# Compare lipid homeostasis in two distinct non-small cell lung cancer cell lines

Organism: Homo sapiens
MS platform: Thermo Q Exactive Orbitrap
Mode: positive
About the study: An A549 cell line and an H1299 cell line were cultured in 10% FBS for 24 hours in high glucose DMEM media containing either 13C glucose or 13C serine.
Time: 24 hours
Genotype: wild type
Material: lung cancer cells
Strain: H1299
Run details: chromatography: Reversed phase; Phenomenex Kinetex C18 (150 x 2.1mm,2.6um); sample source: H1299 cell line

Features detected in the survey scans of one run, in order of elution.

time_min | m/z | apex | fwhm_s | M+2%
11.56 | 775.4546 | 5.1e5 | 5 | -
11.58 | 803.5217 | 6.6e5 | 6 | 25
11.58 | 809.5418 | 3.9e5 | 7 | 34
11.58 | 747.5396 | 3.6e5 | 9 | -
11.59 | 734.4962 | 1.1e6 | 11 | -
11.59 | 846.6334 | 3.9e5 | 6 | -
11.59 | 745.5331 | 3.6e5 | 9 | -
11.59 | 744.5298 | 3.5e5 | 10 | -
11.60 | 850.2507 | 3.1e6 | 5 | 63
11.60 | 834.5933 | 4.1e5 | 5 | -
11.62 | 735.4996 | 4.8e5 | 11 | 87
11.62 | 868.6139 | 4.5e5 | 7 | 45
11.62 | 746.5365 | 3.3e5 | 10 | -
11.63 | 598.5797 | 7.7e5 | 6 | -
11.63 | 580.5195 | 1.7e6 | 6 | -
11.63 | 585.5364 | 1.1e6 | 6 | -
11.63 | 594.5663 | 1.0e6 | 6 | -
11.63 | 596.5730 | 7.7e5 | 6 | -
11.63 | 602.5932 | 6.3e5 | 6 | -
11.63 | 582.5263 | 6.2e5 | 6 | -
11.63 | 599.5831 | 5.6e5 | 6 | -
11.63 | 874.5711 | 5.2e5 | 6 | 60
11.63 | 601.5899 | 4.9e5 | 6 | -
11.63 | 846.5692 | 4.7e5 | 6 | -
11.63 | 577.5094 | 4.3e5 | 6 | -
11.63 | 844.5618 | 3.2e5 | 6 | -
11.64 | 588.5464 | 3.0e6 | 6 | -
11.64 | 590.5530 | 2.6e6 | 6 | -
11.64 | 586.5397 | 2.2e6 | 6 | -
11.64 | 592.5596 | 1.9e6 | 6 | -
11.64 | 587.5430 | 1.6e6 | 6 | -
11.64 | 584.5330 | 1.2e6 | 6 | -
11.64 | 838.5425 | 1.1e6 | 6 | 34
11.64 | 575.5027 | 1.1e6 | 14 | -
11.64 | 848.5761 | 8.1e5 | 6 | 85
11.64 | 549.4872 | 7.9e5 | 6 | -
11.64 | 600.5865 | 7.6e5 | 6 | -
11.64 | 870.5577 | 7.5e5 | 6 | 96
11.64 | 855.5692 | 6.7e5 | 6 | 48
11.64 | 583.5296 | 6.2e5 | 6 | -
11.64 | 868.5510 | 5.8e5 | 6 | -
11.64 | 597.5764 | 5.4e5 | 6 | -
11.64 | 852.5892 | 4.7e5 | 6 | 59
11.64 | 865.6027 | 4.4e5 | 6 | 93
11.64 | 604.5998 | 3.7e5 | 6 | -
11.64 | 863.5964 | 3.4e5 | 6 | -
11.65 | 860.5243 | 1.2e6 | 6 | 37
11.65 | 687.5428 | 4.6e5 | 8 | -
11.65 | 866.5445 | 3.7e5 | 6 | -
11.65 | 767.5950 | 3.3e5 | 9 | -
11.69 | 786.5721 | 1.2e6 | 6 | 14
11.70 | 717.5535 | 1.1e6 | 6 | 9
11.70 | 791.5276 | 5.4e5 | 6 | 19
11.71 | 818.7252 | 3.7e5 | 48 | -
11.72 | 626.5126 | 4.0e5 | 5 | 16
11.73 | 686.1813 | 3.5e5 | 6 | 38
11.74 | 612.5460 | 1.8e6 | 6 | -
11.74 | 610.5394 | 1.7e6 | 6 | -
11.74 | 862.5428 | 1.5e6 | 5 | 20
11.74 | 611.5427 | 1.3e6 | 5 | -
11.74 | 881.5143 | 1.2e6 | 5 | 15
11.74 | 884.5242 | 1.2e6 | 5 | 17
11.74 | 879.5689 | 1.0e6 | 5 | 20
11.74 | 876.5589 | 1.0e6 | 5 | 22
11.74 | 616.5593 | 6.4e5 | 6 | 22
11.74 | 607.5293 | 6.1e5 | 6 | -
11.74 | 892.5508 | 5.7e5 | 5 | 94
11.74 | 887.5957 | 5.2e5 | 5 | 93
11.74 | 606.5259 | 4.9e5 | 6 | -
11.74 | 605.5227 | 4.5e5 | 5 | -
11.74 | 869.5672 | 4.0e5 | 5 | -
11.74 | 885.5890 | 3.7e5 | 5 | -
11.74 | 764.5245 | 3.6e5 | 12 | -
11.75 | 859.5325 | 1.6e6 | 6 | 14
11.75 | 614.5526 | 1.3e6 | 6 | -
11.75 | 608.5326 | 1.1e6 | 6 | -
11.75 | 609.5360 | 9.6e5 | 6 | -
11.75 | 872.5768 | 7.3e5 | 5 | 85
11.75 | 608.4641 | 6.5e5 | 5 | 29
11.75 | 870.5706 | 5.4e5 | 5 | -
11.75 | 868.5639 | 4.2e5 | 5 | -
11.75 | 896.5634 | 4.0e5 | 5 | 54
11.75 | 891.6090 | 3.9e5 | 5 | 53
11.75 | 890.5446 | 3.7e5 | 5 | -
11.77 | 1184.7700 | 2.2e6 | 6 | 23
11.78 | 801.5515 | 1.6e6 | 6 | 15
11.78 | 1206.7520 | 1.5e6 | 5 | 26
11.78 | 875.6636 | 7.0e5 | 5 | 18
11.78 | 731.6213 | 5.1e5 | 6 | -
11.78 | 603.8790 | 4.6e5 | 5 | -
11.78 | 808.5112 | 3.7e5 | 9 | 19
11.78 | 1395.7961 | 3.4e5 | 5 | 38
11.79 | 893.6740 | 2.9e6 | 6 | 16
11.79 | 750.5633 | 7.3e5 | 6 | 18
11.79 | 687.4099 | 6.5e5 | 5 | -
11.79 | 761.5146 | 5.4e5 | 14 | -
11.79 | 594.8736 | 5.2e5 | 5 | -
11.79 | 780.5375 | 5.2e5 | 6 | -
11.80 | 763.5212 | 7.5e5 | 11 | -
11.81 | 872.6543 | 7.4e5 | 8 | -
